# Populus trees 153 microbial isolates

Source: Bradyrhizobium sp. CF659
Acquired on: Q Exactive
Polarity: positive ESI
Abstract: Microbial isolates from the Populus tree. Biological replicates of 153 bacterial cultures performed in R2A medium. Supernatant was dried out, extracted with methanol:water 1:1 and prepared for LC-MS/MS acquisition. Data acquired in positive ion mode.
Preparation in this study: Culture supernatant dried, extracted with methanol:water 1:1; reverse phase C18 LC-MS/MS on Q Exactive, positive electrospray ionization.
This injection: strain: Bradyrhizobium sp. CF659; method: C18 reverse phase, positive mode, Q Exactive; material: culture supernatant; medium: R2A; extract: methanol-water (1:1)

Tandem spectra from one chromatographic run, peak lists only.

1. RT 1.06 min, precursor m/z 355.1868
136.0620 <999>
232.1449 <370>
307.1657 <167>
310.0927 <132>
355.1867 <106>
276.1347 <100>
222.1605 <54>
188.0710 <53>
164.1073 <46>
338.1364 <45>
138.1028 <43>
128.0821 <43>
110.0715 <43>

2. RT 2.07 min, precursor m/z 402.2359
288.2036 <999>
402.2355 <374>
175.1193 <213>
289.1511 <107>
289.2071 <72>
295.1294 <64>
128.0820 <51>
271.1768 <47>
200.1284 <40>
158.0927 <40>

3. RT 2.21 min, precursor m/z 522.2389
486.2239 <999>
438.2265 <233>
232.1182 <211>
487.2268 <153>
360.1924 <140>
214.1076 <127>
307.1291 <99>
279.1342 <86>
468.2386 <80>
319.1292 <79>
129.1023 <74>
450.2244 <74>
263.1394 <72>
196.0970 <63>
504.2329 <49>
136.0758 <47>
479.2870 <44>
522.2442 <41>

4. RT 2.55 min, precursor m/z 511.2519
467.2621 <999>
369.2251 <612>
175.1192 <240>
468.2650 <145>
439.2670 <74>
422.2405 <68>
423.2718 <67>
265.1551 <66>
370.2285 <64>
300.1671 <62>
354.2141 <58>
293.1499 <50>
450.2339 <49>
449.2514 <41>

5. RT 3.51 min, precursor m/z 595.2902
481.2566 <999>
595.2905 <721>
482.2597 <186>
334.1879 <179>
464.2301 <132>
448.2192 <116>
243.1131 <99>
120.0810 <74>
242.0703 <52>
408.1927 <51>
215.1184 <49>
560.2493 <46>
226.0757 <45>

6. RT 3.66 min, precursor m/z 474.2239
229.1550 <999>
359.1606 <827>
212.0920 <362>
360.1639 <91>
104.0529 <80>
230.1585 <73>
213.1236 <61>
263.1393 <50>
228.1234 <46>
103.0391 <44>
184.0971 <40>
133.0860 <40>

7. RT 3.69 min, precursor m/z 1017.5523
360.1924 <999>
263.1395 <228>
505.2665 <204>
604.3351 <187>
574.3246 <174>
475.2557 <136>
640.3562 <103>
361.1955 <87>
541.2870 <71>
461.2402 <70>
431.2293 <60>
406.1978 <59>
307.1292 <47>
523.2772 <41>

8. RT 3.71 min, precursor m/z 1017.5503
360.1923 <999>
505.2663 <218>
574.3240 <212>
263.1394 <198>
604.3350 <164>
475.2559 <145>
640.3558 <130>
361.1954 <98>
461.2403 <87>
406.1977 <79>
431.2299 <70>
541.2874 <68>
523.2766 <48>
530.2978 <46>
560.3065 <41>

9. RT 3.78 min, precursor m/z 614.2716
263.1394 <999>
189.0759 <118>
264.1431 <104>
367.1146 <96>
306.1339 <94>
339.1198 <57>
136.0759 <54>
229.1549 <50>
210.0762 <43>

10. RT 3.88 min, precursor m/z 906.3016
674.2236 <999>
537.1523 <556>
493.1267 <405>
692.2332 <365>
656.2120 <283>
630.2342 <277>
675.2272 <238>
563.1940 <224>
647.2094 <218>
511.1363 <204>
465.1057 <194>
641.1730 <193>
483.1163 <175>
337.0600 <170>
597.1487 <166>
535.1099 <156>
546.1650 <145>
636.2465 <143>
369.1214 <139>
798.2975 <139>
553.1191 <132>
508.1850 <131>

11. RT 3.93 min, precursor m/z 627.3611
326.2079 <999>
229.1551 <337>
327.2114 <105>

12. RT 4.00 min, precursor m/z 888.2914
449.1363 <999>
509.1321 <980>
519.1423 <881>
700.2396 <733>
534.2010 <606>
662.2618 <573>
682.2272 <524>
491.1216 <524>
644.2509 <518>
479.1339 <402>
337.0594 <381>
656.2505 <320>
718.2536 <297>
736.2617 <287>
489.1184 <258>
562.1957 <258>
477.1811 <247>
395.1385 <234>
461.1238 <231>
493.1617 <219>
394.0816 <216>
465.1327 <213>

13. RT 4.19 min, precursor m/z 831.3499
272.1131 <999>
213.1237 <383>
226.1075 <162>
245.1131 <132>
341.1343 <59>
273.1176 <55>
360.1910 <55>
229.1557 <52>
116.0709 <47>
298.1277 <43>

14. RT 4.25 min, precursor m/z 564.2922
229.1550 <999>
294.0951 <142>
189.0760 <134>
223.1445 <93>
121.0261 <79>
290.1389 <73>
263.1394 <72>
250.1053 <70>
167.1544 <69>
230.1588 <57>
195.1493 <41>

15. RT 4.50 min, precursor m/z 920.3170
688.2397 <999>
706.2497 <290>
650.2608 <250>
463.1027 <215>
562.1347 <180>
569.1812 <173>
537.1510 <171>
493.1165 <170>
656.2133 <156>
689.2398 <144>
495.1303 <118>
507.1443 <102>
456.0942 <98>
353.0915 <98>
525.1529 <90>
358.0445 <88>
467.1342 <81>
676.2732 <79>
632.2499 <76>
369.1226 <72>
564.1745 <71>
674.2256 <71>

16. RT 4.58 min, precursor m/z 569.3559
212.0919 <999>
325.1761 <742>
438.2604 <724>
228.1234 <236>
211.1445 <151>
279.1706 <147>
229.1549 <146>
307.1654 <145>
183.1494 <120>
326.1796 <99>
439.2636 <93>
342.2391 <82>
182.1177 <67>
327.2121 <65>
211.1081 <60>
279.1339 <56>
213.0953 <41>

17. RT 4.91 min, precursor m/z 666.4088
229.1551 <999>
326.2079 <579>
325.1762 <216>
183.1495 <125>
211.1445 <95>
439.2919 <82>
228.1235 <81>
327.2113 <59>
230.1588 <51>

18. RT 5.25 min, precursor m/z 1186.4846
903.3424 <999>
643.1906 <488>
629.2155 <170>
657.2084 <152>
904.3418 <150>
868.3053 <101>
790.2592 <96>
587.2051 <90>
554.1692 <75>
644.1934 <70>
859.3184 <65>
371.0638 <56>
716.2502 <56>
625.1802 <53>
615.1953 <53>
313.6598 <44>
885.3295 <42>
313.6862 <41>
435.4136 <41>
868.7515 <40>

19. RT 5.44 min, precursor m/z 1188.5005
903.3429 <999>
643.1899 <466>
904.3439 <194>
657.2105 <135>
790.2577 <113>
629.2149 <93>
586.1700 <83>
859.3165 <77>
868.3074 <76>
599.1641 <60>
615.1955 <58>
644.1902 <52>
587.2037 <52>
1170.4880 <51>
625.1787 <42>
885.3307 <40>

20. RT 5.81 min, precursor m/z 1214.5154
903.3430 <999>
643.1901 <553>
904.3457 <207>
657.2097 <146>
629.2145 <114>
859.3173 <107>
790.2589 <103>
587.2065 <81>
586.1686 <77>
868.3081 <74>
599.1628 <72>
644.1930 <56>
625.1815 <54>
615.1976 <47>
885.3309 <45>
608.1518 <41>

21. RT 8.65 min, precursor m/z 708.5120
551.3289 <999>
607.3918 <737>
495.2665 <645>
552.3325 <228>
608.3956 <193>
663.4551 <179>
496.2696 <104>
439.2045 <42>
664.4595 <41>

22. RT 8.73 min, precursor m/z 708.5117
551.3287 <999>
607.3917 <681>
495.2663 <606>
552.3322 <190>
663.4545 <178>
608.3950 <175>
496.2696 <96>
439.2037 <50>
664.4578 <48>
